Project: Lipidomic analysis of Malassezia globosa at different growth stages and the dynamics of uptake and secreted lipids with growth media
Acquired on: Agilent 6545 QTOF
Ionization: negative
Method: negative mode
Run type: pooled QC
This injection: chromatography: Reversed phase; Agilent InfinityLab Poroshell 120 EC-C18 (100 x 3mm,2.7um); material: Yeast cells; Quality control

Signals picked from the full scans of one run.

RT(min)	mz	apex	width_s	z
0.84	647.200	1.2e3	2	-
0.84	661.215	1.2e3	2	-
0.84	955.608	1.1e3	2	1
0.84	437.256	1.1e3	7	-
0.84	649.196	1.1e3	3	-
0.84	461.018	1.1e3	4	-
0.84	139.113	1.0e3	3	-
0.85	481.116	3.1e3	2	1
0.85	937.599	2.7e3	2	1
0.85	488.106	2.6e3	2	-
0.85	722.928	1.8e3	3	1
0.85	507.314	1.7e3	3	-
0.85	532.292	1.3e3	4	-
0.85	1432.873	1.1e3	3	1
0.85	463.016	1.1e3	4	-
0.86	912.605	3.3e3	5	-
0.86	169.124	2.1e3	2	-
0.86	1416.901	1.9e3	2	1
0.86	504.299	1.5e3	2	-
0.86	772.317	1.4e3	4	1
0.86	790.495	1.3e3	4	1
0.86	285.171	1.1e3	2	-
0.86	527.298	2.0e3	2	-
0.86	185.099	1.6e3	3	-
0.86	327.200	1.4e3	3	-
0.86	578.302	1.2e3	2	-
0.86	776.480	1.0e3	3	-
0.86	203.129	1.0e3	2	-
0.87	273.172	2.0e3	3	-
0.87	936.601	1.2e3	3	-
0.87	512.307	1.2e3	4	-
0.87	897.619	2.9e3	3	1
0.87	271.156	2.8e3	3	-
0.87	935.596	1.1e3	3	-
0.88	756.895	1.4e3	5	-
0.88	462.993	1.3e3	2	-
0.89	447.336	2.1e3	3	-
0.89	197.118	1.9e3	3	-
0.89	943.626	1.6e3	2	-
0.89	138.019	1.5e3	2	-
0.89	490.299	3.1e3	3	1
0.89	560.287	2.7e3	2	-
0.89	204.017	1.6e3	9	-
0.89	562.301	1.4e3	4	-
0.89	242.140	1.2e3	2	-
0.89	933.585	1.1e3	3	1
0.89	758.469	1.1e3	4	-
0.90	534.308	2.1e3	3	-
0.90	915.575	1.7e3	2	1
0.90	480.326	1.7e3	4	-
0.90	898.588	1.7e3	2	1
0.90	926.620	1.6e3	2	-
0.90	209.118	1.4e3	3	-
0.90	442.260	1.4e3	2	-
0.90	183.139	1.3e3	3	-
0.90	219.060	1.3e3	4	-
0.90	923.602	1.2e3	4	1
0.90	217.145	1.2e3	2	-
0.91	481.282	3.3e3	2	1
0.91	293.179	3.0e3	3	-
0.91	327.219	2.7e3	7	1
0.91	133.009	2.4e3	9	-
0.91	868.560	2.3e3	2	1
0.91	872.588	2.2e3	2	1
0.91	876.562	2.0e3	2	1
0.91	343.214	1.8e3	4	-
0.91	287.187	1.5e3	3	-
0.91	880.576	1.4e3	2	-
0.91	544.191	1.3e3	3	-
0.91	858.586	1.3e3	2	-
0.91	514.284	1.2e3	3	1
0.91	104.997	1.2e3	2	-
0.91	770.305	1.2e3	3	-
0.91	357.229	1.1e3	4	-
0.91	329.198	1.1e3	3	-
0.91	772.486	1.1e3	5	1
0.91	520.293	3.0e3	2	-
0.91	139.007	2.9e3	3	-
0.91	719.458	2.9e3	3	1
0.91	813.554	2.7e3	2	1
0.91	450.291	2.7e3	4	-
0.91	497.294	2.6e3	3	-
0.91	421.228	2.2e3	2	1
0.91	475.268	2.2e3	3	-
0.91	445.278	2.1e3	3	-
0.91	132.013	1.9e3	2	-
0.91	130.017	1.9e3	6	-
0.91	521.295	1.8e3	2	-
0.91	409.326	1.6e3	3	-
0.91	567.298	1.3e3	2	-
0.91	324.183	1.2e3	3	-
0.91	437.276	1.2e3	2	-
0.91	397.227	1.2e3	4	-
0.92	521.275	2.6e3	2	-
0.92	747.489	2.5e3	2	1
0.92	495.297	2.4e3	3	-
0.92	479.283	2.1e3	3	-
0.92	454.330	2.0e3	2	-
0.92	373.261	1.9e3	3	-
0.92	325.202	1.9e3	3	-
